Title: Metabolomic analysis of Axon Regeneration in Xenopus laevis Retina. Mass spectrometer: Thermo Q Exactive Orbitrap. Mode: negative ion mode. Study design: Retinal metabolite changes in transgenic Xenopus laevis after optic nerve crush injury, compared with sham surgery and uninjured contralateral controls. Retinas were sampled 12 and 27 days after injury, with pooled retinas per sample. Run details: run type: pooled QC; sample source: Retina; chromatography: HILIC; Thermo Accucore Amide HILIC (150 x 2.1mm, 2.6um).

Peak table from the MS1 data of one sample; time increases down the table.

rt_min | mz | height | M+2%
5.19 | 186.883 | 7.4e3 | -
5.19 | 436.576 | 7.1e3 | -
5.23 | 108.901 | 1.6e4 | -
5.24 | 170.870 | 7.6e4 | -
5.24 | 186.103 | 4.0e4 | -
5.24 | 110.898 | 1.4e4 | -
5.24 | 201.122 | 5.1e3 | -
5.30 | 162.981 | 4.3e4 | -
5.30 | 138.859 | 4.1e4 | -
5.30 | 173.084 | 2.3e4 | -
5.30 | 179.902 | 1.7e4 | -
5.30 | 135.970 | 1.4e4 | -
5.30 | 127.896 | 1.4e4 | -
5.30 | 172.092 | 1.2e4 | -
5.30 | 182.022 | 1.2e4 | -
5.30 | 132.869 | 7.3e3 | -
5.30 | 254.124 | 5.7e3 | -
5.30 | 172.092 | 5.2e3 | -
5.30 | 112.986 | 4.7e3 | -
5.33 | 82.971 | 7.3e4 | -
5.33 | 118.930 | 5.8e4 | -
5.33 | 108.901 | 2.3e4 | -
5.33 | 120.927 | 1.8e4 | -
5.33 | 159.868 | 1.8e4 | -
5.33 | 102.956 | 1.8e4 | -
5.33 | 212.920 | 1.7e4 | -
5.33 | 196.946 | 1.0e4 | -
5.33 | 202.891 | 9.4e3 | -
5.33 | 194.915 | 7.0e3 | -
5.33 | 186.917 | 6.0e3 | -
5.33 | 92.927 | 5.7e3 | -
5.33 | 178.903 | 5.2e3 | -
5.33 | 227.793 | 4.8e3 | -
5.35 | 180.899 | 5.8e4 | -
5.35 | 321.210 | 5.0e3 | -
5.37 | 282.038 | 9.8e3 | -
5.38 | 244.095 | 1.4e4 | 40
5.38 | 272.009 | 1.3e4 | -
5.38 | 179.055 | 5.2e3 | -
5.40 | 123.901 | 9.1e4 | -
5.40 | 157.871 | 4.6e4 | -
5.40 | 215.032 | 4.1e4 | 33
5.40 | 82.953 | 3.2e4 | -
5.40 | 221.800 | 2.8e4 | -
5.40 | 223.798 | 2.2e4 | -
5.40 | 225.795 | 1.5e4 | -
5.40 | 225.061 | 1.4e4 | -
5.40 | 127.896 | 1.4e4 | -
5.40 | 84.950 | 1.2e4 | -
5.40 | 173.084 | 1.2e4 | -
5.40 | 293.049 | 9.5e3 | -
5.40 | 218.963 | 7.8e3 | -
5.44 | 82.971 | 4.7e4 | -
5.44 | 105.018 | 1.4e4 | -
5.44 | 107.993 | 9.6e3 | -
5.45 | 164.835 | 5.6e4 | -
5.45 | 112.998 | 5.2e3 | -
5.49 | 164.835 | 5.7e4 | -
5.49 | 190.928 | 1.7e4 | -
5.52 | 155.873 | 4.6e4 | -
5.52 | 215.032 | 3.1e4 | -
5.52 | 137.008 | 7.7e3 | -
5.52 | 130.957 | 6.6e3 | -
5.56 | 89.023 | 8.9e3 | -
5.56 | 223.049 | 5.8e3 | -
5.58 | 124.006 | 4.7e4 | -
5.58 | 180.972 | 2.6e4 | -
5.58 | 221.052 | 1.7e4 | -
5.58 | 225.061 | 1.3e4 | -
5.58 | 231.081 | 1.3e4 | -
5.63 | 102.956 | 1.9e4 | -
5.65 | 105.018 | 1.1e4 | -
5.65 | 104.953 | 6.3e3 | -
5.68 | 191.994 | 5.6e3 | -
5.72 | 105.018 | 1.5e4 | -
5.89 | 80.973 | 1.6e4 | -
5.89 | 264.934 | 7.9e3 | -
5.94 | 105.018 | 1.6e4 | -
5.94 | 92.006 | 1.0e4 | -
6.00 | 80.973 | 4.5e4 | -
6.00 | 102.956 | 2.9e4 | -
6.00 | 92.927 | 4.9e3 | -
6.10 | 180.972 | 5.0e4 | -
6.10 | 170.943 | 1.2e4 | -
6.10 | 238.931 | 1.1e4 | -
6.10 | 132.867 | 9.4e3 | -
6.10 | 221.052 | 5.6e3 | -
6.10 | 215.032 | 5.4e3 | -
6.10 | 137.008 | 4.8e3 | -
6.12 | 248.960 | 2.9e4 | -
6.12 | 172.087 | 2.8e4 | -
6.12 | 316.948 | 1.2e4 | -
6.12 | 102.956 | 1.1e4 | -
6.12 | 190.928 | 9.8e3 | -
6.12 | 127.000 | 7.6e3 | -
6.12 | 134.864 | 5.9e3 | -
6.12 | 384.935 | 5.7e3 | -
6.12 | 170.870 | 5.5e3 | -
6.12 | 113.988 | 5.1e3 | -
6.19 | 80.974 | 3.8e4 | -
